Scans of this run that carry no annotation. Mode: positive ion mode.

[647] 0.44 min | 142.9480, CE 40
84.081 100
124.937 55
142.948 41

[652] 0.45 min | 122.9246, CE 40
72.081 100
112.113 91
100.076 72

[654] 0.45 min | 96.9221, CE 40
96.922 100
62.020 3

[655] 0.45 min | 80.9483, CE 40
80.948 100
79.054 2

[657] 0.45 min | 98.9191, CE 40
98.919 100
72.045 80
58.066 31

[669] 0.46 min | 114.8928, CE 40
114.893 100
70.066 55
73.047 5

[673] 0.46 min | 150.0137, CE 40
120.003 100
62.982 91
150.013 75
128.019 44
68.983 20
110.009 19
82.014 16
100.024 16
82.945 13
86.993 9
146.028 3
105.003 2
122.032 2
118.034 2

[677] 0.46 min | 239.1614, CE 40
180.904 100
239.161 49
112.896 27
164.930 10
180.867 3
180.003 2

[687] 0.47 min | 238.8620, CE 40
180.904 100
195.002 39
112.896 17
180.003 8
164.930 8
176.991 4
84.081 2

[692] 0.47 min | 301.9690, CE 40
244.011 100
168.964 81
228.037 66
184.937 63
301.970 40
242.895 33
86.097 26
112.896 19
96.922 17
186.911 12
184.073 12
70.066 11
182.903 11
206.919 10
196.879 9
260.028 7
243.955 7
218.832 5

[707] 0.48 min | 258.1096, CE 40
104.107 100
258.109 39
125.000 24
86.097 17
184.073 12
60.081 8
105.111 4
98.984 3

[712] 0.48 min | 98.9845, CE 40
98.984 100
72.045 2
80.974 1
81.070 1
58.066 1
58.996 1
58.953 1

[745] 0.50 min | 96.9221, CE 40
96.922 100
70.065 26
55.055 14
79.055 12
69.070 11

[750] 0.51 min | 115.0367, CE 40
70.065 100

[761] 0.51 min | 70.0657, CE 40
70.066 100
68.050 2

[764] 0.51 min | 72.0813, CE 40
55.055 100
72.081 83
57.058 27
56.050 5
53.039 4
56.058 3

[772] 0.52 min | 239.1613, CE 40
180.904 100
239.161 56
112.896 19
164.930 8
84.044 4
70.065 3
129.103 3
136.076 3
84.081 3
216.152 3
72.081 2
80.102 2

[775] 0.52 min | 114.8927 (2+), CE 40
70.066 100

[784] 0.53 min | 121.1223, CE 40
76.022 100
58.995 70
81.045 68
105.001 33
86.990 27
75.064 23
103.057 18
74.061 17
57.053 15
91.055 11
65.039 11
80.051 11

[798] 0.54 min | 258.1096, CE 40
104.107 100
258.109 39
125.000 22
86.097 16
184.073 12
60.081 8
105.111 4
98.984 2
199.991 2

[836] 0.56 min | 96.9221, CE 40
96.922 100
70.066 20
79.055 19
55.055 17
69.070 13

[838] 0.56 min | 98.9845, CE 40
98.984 100
80.973 2
72.045 1

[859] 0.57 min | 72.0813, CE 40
55.055 100
72.081 94
57.058 32
53.039 6
56.050 5
56.058 4

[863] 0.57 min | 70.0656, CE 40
70.066 100
68.050 2

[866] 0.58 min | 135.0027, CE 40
91.054 100
119.049 44
89.022 5
107.049 5
118.065 3
63.007 3

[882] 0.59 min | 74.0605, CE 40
74.060 100
56.050 46
57.034 26
57.061 3
71.030 2
62.024 1
71.529 1

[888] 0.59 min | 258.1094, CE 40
104.107 100
258.109 39
125.000 25
86.097 16
184.073 13
60.081 8
105.111 4
98.984 2

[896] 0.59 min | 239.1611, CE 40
239.161 100
180.903 61
136.076 12
69.070 5

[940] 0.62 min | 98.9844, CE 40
98.984 100
80.974 2
81.070 1

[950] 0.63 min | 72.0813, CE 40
55.055 100
72.081 76
57.058 27
56.050 4
53.039 4
56.058 3

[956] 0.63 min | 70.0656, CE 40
70.066 100
68.050 2

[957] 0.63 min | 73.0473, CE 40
55.055 100
73.047 69
56.058 52
56.050 25
61.011 17
57.034 11
58.061 8
57.058 5
62.990 5
53.039 3
55.018 3
58.042 3
58.055 2

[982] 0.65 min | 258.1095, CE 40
104.107 100
258.109 41
125.000 24
86.097 18
184.073 14
60.081 8
105.111 4
98.984 2
71.073 2

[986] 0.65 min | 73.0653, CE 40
55.055 100
56.058 58
73.065 40
61.011 18
56.050 17
58.061 10
57.034 10
57.058 6
62.990 5
53.039 4
55.018 3
58.055 3
58.042 3
54.043 2

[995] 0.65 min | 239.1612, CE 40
239.161 100
180.903 17
135.848 5
82.875 4
217.190 4
73.049 4

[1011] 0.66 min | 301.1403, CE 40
301.139 100
182.991 25
228.992 18
70.065 13
180.901 12
156.975 9
200.999 6
210.984 6
226.885 4

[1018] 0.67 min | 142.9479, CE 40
100.076 100
72.082 77
98.061 49
124.938 46
84.081 43
98.098 41
72.045 26
84.046 26

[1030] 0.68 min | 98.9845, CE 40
98.984 100
81.070 2
80.974 1
79.055 1

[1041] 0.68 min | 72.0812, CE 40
55.055 100
72.081 84
57.058 29
53.039 5
56.050 5
56.058 4

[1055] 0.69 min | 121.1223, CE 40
93.070 100
76.021 89
103.054 86
58.995 50
91.054 48
81.044 45
105.070 41
65.039 29
53.039 27
79.054 26

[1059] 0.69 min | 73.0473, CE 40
55.055 100
56.058 75
73.047 62
61.011 15
58.061 14
56.050 10
57.058 8
57.034 6
53.039 5
58.042 4
62.990 4
55.018 3
54.042 2

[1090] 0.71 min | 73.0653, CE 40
55.055 100
56.058 75
73.065 37
61.011 16
58.061 13
57.058 8
57.034 6
62.990 4
53.039 4
55.019 4
54.042 3

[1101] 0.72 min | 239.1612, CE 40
239.162 100
216.131 10
156.974 9
97.028 8
180.902 8
98.950 7
164.170 6

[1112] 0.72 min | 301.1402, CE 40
301.139 100
70.066 28
182.991 25
228.995 19
213.838 14
180.902 9
156.975 9
200.999 7
70.073 6
138.964 6
167.187 5
165.170 5
164.977 5
258.733 5
210.982 5
229.998 5

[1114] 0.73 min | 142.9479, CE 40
84.081 100
98.061 94
100.076 82
98.097 75
142.948 55
72.082 48

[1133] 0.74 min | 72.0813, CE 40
55.055 100
72.081 73
57.058 26
53.039 5
56.050 4
56.058 3

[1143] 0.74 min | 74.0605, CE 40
74.060 100
57.034 15
56.050 11
56.058 4
56.965 3
62.010 1

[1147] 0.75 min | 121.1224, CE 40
93.070 100
76.022 84
91.055 66
103.054 57
58.996 52
53.039 42
79.055 39
95.050 37
65.039 36

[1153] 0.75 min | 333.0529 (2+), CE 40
136.062 100
124.039 74
123.055 39
97.029 23
428.038 12
303.063 10
137.064 6
125.042 5
348.071 5
232.082 5
136.085 4
80.049 4
70.065 4

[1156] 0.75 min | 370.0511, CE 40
370.048 100
158.043 89
120.966 59
234.998 48
73.047 40
355.067 39
136.061 37
119.010 34
285.007 32
91.057 21
250.092 19
97.028 17
256.007 16
268.978 15
159.027 8
63.011 7
156.074 7
80.976 7

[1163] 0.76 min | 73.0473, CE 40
55.055 100
73.047 77
56.058 26
61.011 17
56.050 13
57.034 6
62.990 6
58.061 4
55.018 4
53.039 4
71.029 3
58.042 3
57.058 3

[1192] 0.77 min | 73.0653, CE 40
55.055 100
73.065 47
56.058 24
61.011 18
56.051 14
57.034 7
62.990 6
55.019 4
53.039 4
58.061 4
71.030 3
58.042 3
57.058 3

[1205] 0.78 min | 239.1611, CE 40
239.161 100
214.878 12
180.904 8
97.028 8
152.058 6
63.004 5
80.961 5

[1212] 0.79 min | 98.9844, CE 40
98.984 100
80.974 2
81.070 2
79.055 1

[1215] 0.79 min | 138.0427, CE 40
120.039 100
111.039 87
95.044 43
110.035 26
94.041 18

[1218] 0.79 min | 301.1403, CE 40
301.140 100
70.066 20
180.903 6
228.998 6
182.990 5
156.975 5
91.051 4
151.923 4

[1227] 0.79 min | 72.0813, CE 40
55.055 100
72.081 67
57.058 22
53.039 4
56.050 3
56.058 3
61.011 2

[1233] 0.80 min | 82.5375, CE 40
71.030 100
55.055 80
62.024 36
72.028 12
53.003 6
80.058 5
80.035 4
63.023 3
53.039 3

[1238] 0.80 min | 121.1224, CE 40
93.070 100
65.039 84
103.054 72
91.055 62
76.022 60
58.996 58
95.049 53
93.033 41
107.073 39
105.070 34

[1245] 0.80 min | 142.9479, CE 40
98.061 100
98.097 67
84.081 64
142.949 47

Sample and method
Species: Homo sapiens
Instrument: Thermo Q Exactive HF-X Orbitrap
Study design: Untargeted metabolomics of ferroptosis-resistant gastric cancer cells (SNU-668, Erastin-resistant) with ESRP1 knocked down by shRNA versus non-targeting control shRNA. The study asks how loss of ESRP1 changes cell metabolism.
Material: gastric cancer cells
Method: positive ion mode
Genotype: non-targeting control shRNA
Strain: SNU-668 Erastin-resistant
This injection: sample source: NC3
Study: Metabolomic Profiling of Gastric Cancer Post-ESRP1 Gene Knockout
